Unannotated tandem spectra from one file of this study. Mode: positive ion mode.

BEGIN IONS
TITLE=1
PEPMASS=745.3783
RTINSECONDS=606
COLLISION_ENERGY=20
745.3774 4
702.3857 3
701.3831 10
661.3159 3
636.8253 4
532.2734 6
515.2829 6
445.2404 4
428.2501 11
317.1821 16
315.1666 6
244.1294 3
219.1176 6
218.1137 100
201.0872 9
189.0161 4
148.0799 4
147.0767 89
130.0501 13
129.1025 5
101.0712 4
86.0968 7
72.0812 12
END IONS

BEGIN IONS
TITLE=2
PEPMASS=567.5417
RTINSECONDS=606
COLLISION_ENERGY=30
564.2890 7
563.7875 25
563.2860 42
546.7586 8
539.7982 7
496.2822 10
493.2770 9
490.2163 9
487.2766 7
483.2560 13
440.2425 6
439.7403 14
431.2350 6
430.7351 11
397.1885 11
380.1929 31
332.6635 19
267.1089 13
252.1542 12
251.1504 100
246.1562 18
240.1344 19
234.1239 33
223.1555 28
215.1392 10
178.1341 9
166.0614 43
130.1058 7
129.1024 100
110.0716 34
102.0552 11
101.0713 13
86.0967 71
84.0811 32
84.0447 11
70.0654 12
END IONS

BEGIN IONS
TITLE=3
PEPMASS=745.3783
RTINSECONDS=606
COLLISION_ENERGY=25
701.3827 8
532.2745 3
515.2829 6
444.2090 3
428.2505 9
386.2040 3
345.1406 3
317.1822 11
315.1665 8
258.1085 3
244.1295 5
219.1176 6
218.1137 92
216.0982 7
201.0873 17
148.0799 4
147.0767 100
130.0502 25
129.1025 6
101.0713 11
86.0968 9
84.0811 6
84.0448 5
72.0812 28
END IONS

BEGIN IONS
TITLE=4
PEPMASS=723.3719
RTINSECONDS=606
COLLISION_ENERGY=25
723.3716 100
708.9137 8
702.7077 10
702.3727 20
702.0394 19
649.3184 9
643.6465 8
643.3130 14
642.9788 13
631.3085 11
604.8487 11
604.3471 36
603.8455 53
595.3388 8
594.8402 9
560.8312 22
560.3298 37
551.8250 9
551.3243 14
525.7333 8
525.2320 13
520.2767 11
504.2891 13
503.7874 27
502.2660 19
484.2571 11
482.2175 25
481.7159 53
449.7166 8
449.2387 11
379.2452 13
377.1669 13
242.1865 13
129.1025 61
86.0968 9
84.0812 27
END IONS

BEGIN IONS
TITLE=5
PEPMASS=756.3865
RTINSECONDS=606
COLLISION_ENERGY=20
756.3861 100
751.3795 1
751.0469 1
750.7148 1
750.3818 1
745.0421 1
736.0558 1
735.7221 4
735.3876 6
735.0532 5
733.0411 1
719.0253 2
718.6918 1
673.3398 1
673.0059 1
607.9561 2
589.9458 1
493.2772 1
459.9397 2
380.1930 3
332.6636 1
252.1538 1
251.1504 7
246.1562 2
234.1240 1
223.1555 1
166.0612 1
END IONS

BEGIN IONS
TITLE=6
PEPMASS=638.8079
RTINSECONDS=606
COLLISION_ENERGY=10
638.8078 100
630.7962 1
630.2982 1
629.8025 3
586.3198 1
481.1595 1
471.9354 1
295.0956 1
210.9976 1
189.0156 1
166.0533 2
END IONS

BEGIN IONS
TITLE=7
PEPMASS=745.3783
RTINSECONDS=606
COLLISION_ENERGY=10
745.3773 100
701.3815 2
672.8459 1
672.3410 1
578.8851 1
532.2724 1
515.2827 1
428.2498 1
317.1815 2
218.1137 7
210.9977 1
189.0160 4
147.0766 7
END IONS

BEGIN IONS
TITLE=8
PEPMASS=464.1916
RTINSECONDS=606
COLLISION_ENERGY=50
214.0942 10
213.0908 100
181.0646 14
153.0698 8
70.0651 3
END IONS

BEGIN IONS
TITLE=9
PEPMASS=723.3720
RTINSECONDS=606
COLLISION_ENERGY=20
723.3719 100
718.3695 1
718.0345 2
717.7007 2
717.3674 1
708.9159 1
702.7081 2
702.3730 4
702.0394 4
680.6743 1
649.3194 5
643.6464 1
643.3139 2
642.9781 2
631.3082 4
604.8478 1
604.3471 3
603.8458 6
560.8316 2
560.3295 3
525.2327 1
520.2770 5
504.2901 1
503.7874 2
502.2659 6
492.2817 1
484.2575 2
482.2170 2
481.7159 5
476.2353 1
449.2390 3
431.2284 1
379.2454 1
377.1668 4
242.1865 1
129.1025 4
END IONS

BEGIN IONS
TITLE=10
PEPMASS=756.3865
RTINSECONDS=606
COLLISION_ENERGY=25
756.3861 100
751.3811 3
751.0475 4
750.7141 4
750.3819 4
745.0413 3
736.0561 5
735.7219 14
735.3876 23
735.0533 21
733.0420 2
732.7070 2
719.6936 2
719.3598 6
719.0259 10
718.6910 8
695.3431 3
673.6734 2
673.3398 3
673.0054 3
638.8015 3
621.3342 2
493.2767 5
477.9508 3
459.9400 8
397.1850 2
381.1963 4
380.1930 20
332.6635 3
252.1544 5
251.1505 42
246.1563 7
234.1240 9
223.1557 7
166.0614 9
110.0716 2
END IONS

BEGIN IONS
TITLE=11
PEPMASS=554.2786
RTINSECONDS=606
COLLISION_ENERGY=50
502.2263 4
373.1829 8
273.1196 6
242.1500 7
240.1341 7
239.9669 4
238.9640 7
225.1238 4
224.1757 4
223.1192 4
213.0870 3
212.9795 9
212.1030 4
211.9768 20
195.0767 5
194.9738 5
193.9661 6
187.0713 8
185.0921 4
183.1494 7
171.1129 4
159.0766 5
131.1180 14
129.1024 28
115.0868 7
112.0871 5
105.0337 5
102.0552 8
101.0710 3
100.0870 4
87.1000 5
86.0967 100
84.0810 26
84.0447 14
70.0654 82
56.0497 3
END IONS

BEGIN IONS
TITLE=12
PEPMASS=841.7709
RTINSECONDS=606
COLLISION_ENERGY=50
380.1932 10
362.1822 12
335.2079 5
267.1091 19
251.1504 17
249.0984 7
246.1563 11
242.1500 5
240.1344 20
239.1505 17
239.1140 10
234.1236 6
225.1234 5
224.1760 7
222.1239 10
215.1395 6
212.1030 5
194.0923 5
183.1494 9
176.1183 6
175.1191 6
166.0612 8
130.1058 5
129.1025 100
129.0661 5
128.0821 10
112.0872 7
110.0716 86
102.0552 6
101.0713 18
87.0795 7
86.0968 32
84.0811 69
84.0447 26
83.0607 18
70.0655 44
END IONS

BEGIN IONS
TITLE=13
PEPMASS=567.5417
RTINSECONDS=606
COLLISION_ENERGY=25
567.5416 100
563.7879 8
563.5403 5
563.2873 16
552.2942 5
552.0435 15
551.7928 21
551.5414 17
540.3024 7
540.0220 6
539.8008 4
539.7678 12
539.5209 21
539.2708 22
496.7829 7
496.2816 14
493.2771 5
487.7773 4
487.2759 5
483.2561 5
482.2842 5
439.7399 8
397.1901 16
380.1927 14
332.6633 15
252.1542 8
251.1503 77
246.1564 9
240.1343 8
234.1238 21
223.1555 15
166.0613 22
129.1025 39
110.0715 7
86.0967 31
84.0811 9
END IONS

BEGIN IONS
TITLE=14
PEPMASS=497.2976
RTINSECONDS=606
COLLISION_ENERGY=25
497.2976 71
474.3045 6
452.7221 5
442.7378 9
440.7229 3
425.7349 7
424.2662 6
423.7643 10
403.7881 4
381.8010 6
363.7893 4
351.2317 7
350.7307 35
350.2292 100
295.1440 14
268.1526 7
267.1493 40
226.1550 3
120.0808 19
70.0652 4
END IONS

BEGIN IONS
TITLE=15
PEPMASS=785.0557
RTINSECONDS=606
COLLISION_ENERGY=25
785.0578 5
693.3565 8
484.2228 5
483.2192 26
465.2093 12
370.1799 6
369.1765 36
363.1509 9
351.1658 5
345.1398 5
325.1866 8
313.1864 16
292.1133 6
274.1033 12
258.1083 13
240.1341 5
235.0920 8
217.0817 32
212.1025 4
211.1436 5
187.1438 5
187.0711 32
184.0731 22
183.1490 10
159.0764 9
130.1052 6
129.1020 100
129.0653 6
106.0496 45
102.0548 10
101.0705 7
86.0962 19
84.0805 25
84.0441 9
70.0649 14
60.0440 7
END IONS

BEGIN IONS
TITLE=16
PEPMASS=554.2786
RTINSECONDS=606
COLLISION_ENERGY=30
502.2256 6
437.1815 7
398.7316 4
373.1830 4
371.2288 3
325.9824 7
324.9793 4
257.9719 5
256.9696 7
255.9666 13
242.1501 18
240.1345 7
238.9640 4
225.1236 6
212.9798 4
211.9767 8
211.1442 4
187.0718 6
183.1494 12
159.0763 3
131.1181 18
129.1025 10
115.0868 10
102.0553 5
87.1000 5
86.0968 100
84.0811 6
84.0447 3
70.0654 42
END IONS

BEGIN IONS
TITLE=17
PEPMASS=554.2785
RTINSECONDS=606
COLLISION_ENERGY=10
554.2781 100
548.8064 1
548.3060 1
535.9921 1
483.7839 1
481.7145 1
455.7750 1
455.2748 3
423.9970 2
422.9952 1
421.9918 1
406.9893 1
405.9874 4
404.9852 2
403.9819 1
388.9828 1
387.9823 6
386.9789 3
344.9904 1
242.1502 2
END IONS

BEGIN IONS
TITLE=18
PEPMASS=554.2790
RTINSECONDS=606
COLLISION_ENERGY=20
554.2777 18
548.8073 8
548.3068 10
525.2320 7
483.7847 8
482.7173 7
482.2177 17
481.7158 45
455.7752 26
455.2736 47
441.7781 26
441.2763 48
437.1817 14
423.9983 8
405.9878 16
404.9852 10
399.2324 20
398.7317 71
390.2268 8
389.7265 17
387.9815 20
386.9779 10
384.7351 9
377.1491 16
348.1375 8
344.9907 8
339.1313 6
255.9667 10
243.1535 6
242.1501 66
225.1236 15
187.0716 10
131.1182 24
115.0869 11
86.0968 100
70.0656 21
END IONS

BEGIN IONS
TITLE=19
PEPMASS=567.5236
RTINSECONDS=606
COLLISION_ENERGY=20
567.5223 100
564.0181 3
563.7686 5
563.5197 14
563.2688 17
563.0194 8
559.7650 1
559.0144 3
542.0117 1
541.7573 1
541.5096 1
514.9970 1
514.7458 3
514.4947 5
514.2444 4
509.9896 1
274.0894 2
186.1217 2
178.2287 1
END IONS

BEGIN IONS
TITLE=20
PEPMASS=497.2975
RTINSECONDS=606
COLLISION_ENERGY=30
474.3043 10
350.7306 4
350.2291 12
295.1441 8
268.1522 10
267.1491 59
226.1547 7
129.1019 16
121.0839 8
120.0806 100
70.0650 33
END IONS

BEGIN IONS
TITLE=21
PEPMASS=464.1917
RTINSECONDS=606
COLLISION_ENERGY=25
214.0942 12
213.0908 100
END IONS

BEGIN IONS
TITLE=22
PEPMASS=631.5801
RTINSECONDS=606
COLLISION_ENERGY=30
615.8491 10
607.3002 16
606.7994 27
596.2878 8
595.7857 16
595.2853 31
563.7871 15
563.2856 25
559.3058 13
558.8123 9
490.2774 6
482.9631 6
442.9709 11
430.2434 7
397.1848 10
380.1932 8
370.2448 7
353.2188 8
335.2083 7
333.1651 6
332.6636 15
267.1088 7
251.1505 13
246.1563 18
240.1345 46
239.1504 39
222.1239 8
130.1058 7
129.1026 100
110.0716 12
102.0551 6
101.0712 16
86.0969 22
84.0812 25
84.0448 12
70.0653 8
END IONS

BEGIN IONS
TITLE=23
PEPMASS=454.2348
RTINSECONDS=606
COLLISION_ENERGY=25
422.6987 6
414.2695 8
413.2662 43
397.1844 4
380.1933 4
332.6633 3
251.1504 11
246.1563 4
149.0235 8
129.1024 4
86.0967 26
84.0811 4
71.0687 4
70.0654 100
END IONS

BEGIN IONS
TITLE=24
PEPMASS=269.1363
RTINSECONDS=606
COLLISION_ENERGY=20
269.1367 90
251.2006 10
247.0128 18
246.0273 12
245.9606 8
244.0111 7
237.0282 13
229.0027 14
228.0163 5
227.9946 6
227.9502 6
227.9046 10
222.9438 28
222.9038 7
219.0174 49
217.0018 17
211.0939 5
204.9567 7
204.9332 48
203.9027 6
201.0070 14
198.9911 6
189.0068 18
186.9223 11
181.0833 100
170.9959 6
160.0276 5
135.0022 5
134.0116 5
132.9866 9
123.0412 51
95.0847 6
84.9589 6
83.0207 5
81.0691 5
80.9472 22
END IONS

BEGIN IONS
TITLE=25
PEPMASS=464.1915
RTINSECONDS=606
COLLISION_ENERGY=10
464.1911 52
389.1228 10
214.0940 10
213.0908 100
END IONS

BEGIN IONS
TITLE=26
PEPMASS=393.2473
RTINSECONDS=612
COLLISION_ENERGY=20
393.2471 100
END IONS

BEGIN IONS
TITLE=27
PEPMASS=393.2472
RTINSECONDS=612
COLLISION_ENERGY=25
393.2471 100
END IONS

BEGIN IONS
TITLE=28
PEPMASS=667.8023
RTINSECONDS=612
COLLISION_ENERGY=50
346.0876 7
335.1458 5
267.1083 4
266.1242 5
252.1085 4
249.0976 7
231.0605 14
221.1026 4
203.0656 10
185.0550 12
167.0920 4
155.0920 5
111.0738 4
110.0705 100
93.0439 4
88.0385 9
86.0957 13
83.0596 6
72.0800 23
END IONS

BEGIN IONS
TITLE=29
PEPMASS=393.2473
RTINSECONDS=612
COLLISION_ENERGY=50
393.2470 100
375.2364 1
266.1837 1
249.1571 1
149.0228 1
134.0960 1
84.9592 1
END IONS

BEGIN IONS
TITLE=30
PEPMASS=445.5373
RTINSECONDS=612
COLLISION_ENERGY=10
445.5371 100
440.2007 2
439.8673 4
439.5337 6
439.2210 2
438.7197 5
434.1930 1
433.8602 1
433.5306 1
374.6993 1
374.1984 1
346.0879 2
296.9931 1
232.0641 1
231.0608 8
203.0658 2
185.0552 1
88.0387 1
END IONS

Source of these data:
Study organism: Homo sapiens
Study: Recurrent unidentified spectra of human plasma (consensus spectra)
